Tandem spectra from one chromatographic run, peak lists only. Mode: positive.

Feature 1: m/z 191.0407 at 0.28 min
62.9822, 60; 80.9480, 90; 82.9451, 16; 83.0217, 16; 128.0233, 10; 132.8897, 13; 132.9876, 35; 133.0650, 12; 134.0191, 46; 135.0032, 79; 173.0301, 202; 174.0140, 12; 174.0334, 17; 191.0407, 999

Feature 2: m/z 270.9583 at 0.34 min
80.9481, 999; 82.9451, 193; 104.9925, 86; 135.0032, 569; 212.9999, 154; 234.9817, 253

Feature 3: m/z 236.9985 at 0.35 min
62.9822, 116; 80.9481, 87; 82.9451, 43; 90.9767, 99; 103.0132, 215; 131.0082, 46; 132.9876, 999; 147.0032, 91; 156.9874, 53; 169.9861, 49; 176.0661, 438; 177.0697, 55; 236.9984, 281

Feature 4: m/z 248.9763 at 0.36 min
80.9481, 999; 82.9451, 128; 135.0032, 109; 191.0407, 288; 191.0771, 91; 203.0491, 57

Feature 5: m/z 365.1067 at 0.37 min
79.0208, 59; 80.9481, 976; 82.9451, 221; 90.9766, 103; 91.8915, 80; 92.0844, 63; 92.9600, 62; 135.0032, 913; 164.9207, 115; 169.2011, 70; 176.0660, 999; 177.0694, 91; 184.9803, 383; 191.0405, 891; 191.0772, 306; 234.9823, 142; 265.9969, 86; 306.9771, 127; 335.8844, 80; 365.1054, 935

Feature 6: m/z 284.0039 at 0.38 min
80.9481, 758; 90.9768, 178; 149.0188, 290; 152.0570, 999; 153.0605, 50; 164.9208, 145; 204.0635, 55; 216.9229, 47; 226.0453, 670; 227.0486, 80

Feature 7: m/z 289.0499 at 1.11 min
56.9654, 47; 84.9600, 51; 90.9766, 83; 174.0230, 88; 192.0334, 63; 215.0500, 47; 217.0652, 163; 243.0443, 96; 261.0549, 999; 262.0588, 154; 279.0655, 193; 280.0691, 42

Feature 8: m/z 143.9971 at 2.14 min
84.9599, 999; 100.1122, 192; 102.9704, 132; 114.1154, 113; 121.9664, 43

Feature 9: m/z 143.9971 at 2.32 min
72.0811, 45; 84.9599, 999; 100.1122, 203; 102.9704, 140; 114.1154, 160; 121.9664, 64

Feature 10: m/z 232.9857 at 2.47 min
80.0484, 40; 84.9598, 85; 101.0833, 45; 125.9362, 111; 137.9890, 45; 153.0289, 852; 154.0324, 53; 156.0613, 48; 159.9732, 46; 171.1378, 76; 210.9508, 117; 220.2206, 51; 232.9856, 999

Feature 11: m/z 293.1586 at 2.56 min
51.0417, 42; 78.0793, 51; 80.9481, 98; 90.9767, 577; 96.9219, 59; 126.1280, 88; 158.9643, 206; 190.1208, 100; 191.7906, 58; 197.2382, 56; 199.9083, 57; 233.1264, 999; 248.1951, 62; 257.9446, 65; 293.1586, 933

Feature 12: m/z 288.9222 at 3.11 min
74.0966, 107; 90.9767, 999; 220.0346, 114; 220.9347, 322

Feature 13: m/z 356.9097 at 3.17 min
55.9491, 40; 63.0233, 40; 80.9482, 54; 90.9767, 999; 145.1491, 46; 152.1180, 41; 195.9810, 56; 201.1143, 49; 220.9348, 615; 232.7598, 47; 285.7857, 53; 288.9217, 248; 337.6811, 53

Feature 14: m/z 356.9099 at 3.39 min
80.9481, 44; 90.9768, 999; 110.0703, 43; 163.9269, 54; 220.9350, 609; 251.2177, 53; 288.9222, 281

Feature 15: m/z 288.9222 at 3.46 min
85.0286, 266; 90.9767, 999; 220.9348, 272

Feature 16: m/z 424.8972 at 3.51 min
64.0513, 44; 71.0044, 41; 83.0002, 58; 90.9767, 999; 97.9582, 60; 121.0331, 50; 138.0651, 55; 220.9348, 629; 228.2709, 56; 244.9711, 51; 278.2347, 55; 288.9219, 253; 289.9606, 51; 307.7039, 51; 327.1367, 62

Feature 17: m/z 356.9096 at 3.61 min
90.9767, 999; 193.8970, 50; 220.9347, 563; 288.9218, 246

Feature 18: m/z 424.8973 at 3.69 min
59.0497, 72; 64.0919, 44; 68.9122, 41; 90.9767, 999; 99.8643, 53; 109.8814, 44; 110.8474, 43; 125.0896, 47; 132.1183, 47; 193.0905, 47; 220.9346, 621; 288.9217, 309; 353.0848, 55

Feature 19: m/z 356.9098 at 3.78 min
90.9767, 999; 220.9348, 600; 288.9224, 292

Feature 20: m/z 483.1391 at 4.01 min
80.9481, 43; 90.9767, 103; 141.0186, 40; 142.9388, 512; 164.9208, 999; 255.2106, 97; 273.2219, 55; 415.1521, 46

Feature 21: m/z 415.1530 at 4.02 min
78.9297, 62; 80.9480, 148; 82.9451, 58; 90.9767, 257; 123.0850, 56; 135.9490, 58; 142.9389, 999; 220.9348, 186; 288.9218, 94; 326.8404, 63; 336.9712, 62; 339.8446, 56

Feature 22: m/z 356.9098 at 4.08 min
80.9481, 70; 90.9767, 999; 220.9347, 724; 288.9219, 268

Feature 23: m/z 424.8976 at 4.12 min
80.9480, 49; 90.9767, 999; 170.9942, 42; 220.9347, 574; 284.9471, 42; 288.9223, 387; 351.8731, 48; 404.6549, 44

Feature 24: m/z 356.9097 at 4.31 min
74.0966, 40; 90.9767, 999; 220.9349, 613; 288.9222, 215

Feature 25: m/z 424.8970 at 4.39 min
90.9767, 999; 93.8693, 41; 193.8969, 44; 220.9347, 616; 288.9223, 294

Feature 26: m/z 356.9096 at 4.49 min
90.9767, 999; 91.8917, 50; 220.9346, 592; 288.9220, 303

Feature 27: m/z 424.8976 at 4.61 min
80.9480, 63; 90.9767, 999; 185.8364, 41; 220.9348, 592; 288.9221, 274; 384.7650, 40

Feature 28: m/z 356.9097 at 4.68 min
90.9767, 999; 220.9348, 644; 288.9221, 218

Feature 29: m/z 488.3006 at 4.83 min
74.0967, 999; 80.9481, 106; 90.9768, 120; 158.9642, 72; 216.9225, 64; 226.9514, 114

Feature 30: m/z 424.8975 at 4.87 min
80.9482, 41; 89.0600, 96; 90.9767, 999; 220.9348, 593; 288.9219, 269

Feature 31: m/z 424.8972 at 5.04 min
80.9481, 64; 89.0598, 77; 90.9767, 999; 91.8915, 50; 220.9348, 625; 288.9220, 320

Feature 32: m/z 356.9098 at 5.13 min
80.9480, 62; 90.9767, 999; 220.9347, 579; 288.9220, 273

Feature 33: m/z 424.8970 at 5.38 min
80.9479, 59; 90.9767, 999; 220.9348, 560; 288.9219, 220

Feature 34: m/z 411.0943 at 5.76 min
71.0856, 22; 80.9481, 80; 82.9451, 32; 89.0598, 42; 89.9653, 23; 90.9767, 87; 101.0813, 25; 105.0763, 23; 106.0241, 23; 180.2317, 22; 191.8157, 26; 226.9523, 30; 257.1517, 25; 263.1927, 28; 319.2435, 24; 376.6847, 25; 411.0940, 999

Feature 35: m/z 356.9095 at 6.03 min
80.9481, 41; 82.9452, 59; 90.9767, 999; 178.0283, 40; 182.0553, 41; 220.9348, 762; 288.9218, 291

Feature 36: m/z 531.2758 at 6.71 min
90.9767, 127; 119.0858, 999; 120.0892, 96; 133.0652, 160

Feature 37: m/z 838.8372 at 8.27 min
53.9614, 56; 68.9607, 65; 74.0203, 82; 85.8671, 74; 90.9767, 481; 104.1103, 70; 116.1363, 60; 134.8625, 77; 158.9640, 463; 222.9660, 75; 226.9517, 999; 352.6723, 72; 362.9258, 172; 654.3510, 75; 695.6620, 96

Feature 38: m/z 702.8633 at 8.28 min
79.0527, 55; 90.9766, 601; 112.1335, 57; 157.9600, 57; 158.9641, 649; 226.9515, 999; 240.8754, 63; 249.2296, 60; 289.0487, 61; 351.9604, 58; 360.3033, 57; 362.9289, 71; 418.1803, 63; 469.7764, 67; 540.3571, 55; 570.1436, 58; 652.7827, 55

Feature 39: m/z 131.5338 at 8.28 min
62.9295, 77; 88.0043, 999; 89.0020, 383; 97.0096, 398; 98.0073, 173; 111.0204, 49; 115.9642, 288; 116.9720, 46; 117.9597, 115; 121.9663, 67

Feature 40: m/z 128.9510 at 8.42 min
77.9989, 182; 86.0065, 79; 87.0041, 999; 88.9526, 52; 96.0094, 82; 113.9639, 509

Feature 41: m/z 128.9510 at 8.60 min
77.9990, 159; 86.0065, 74; 87.0042, 999; 87.0554, 46; 88.9527, 73; 96.0094, 88; 113.9639, 475

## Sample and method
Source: Homo sapiens
Acquired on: Q Exactive
Material: serum
Dataset: U19 T1000 Serum Untargeted Metabolomics
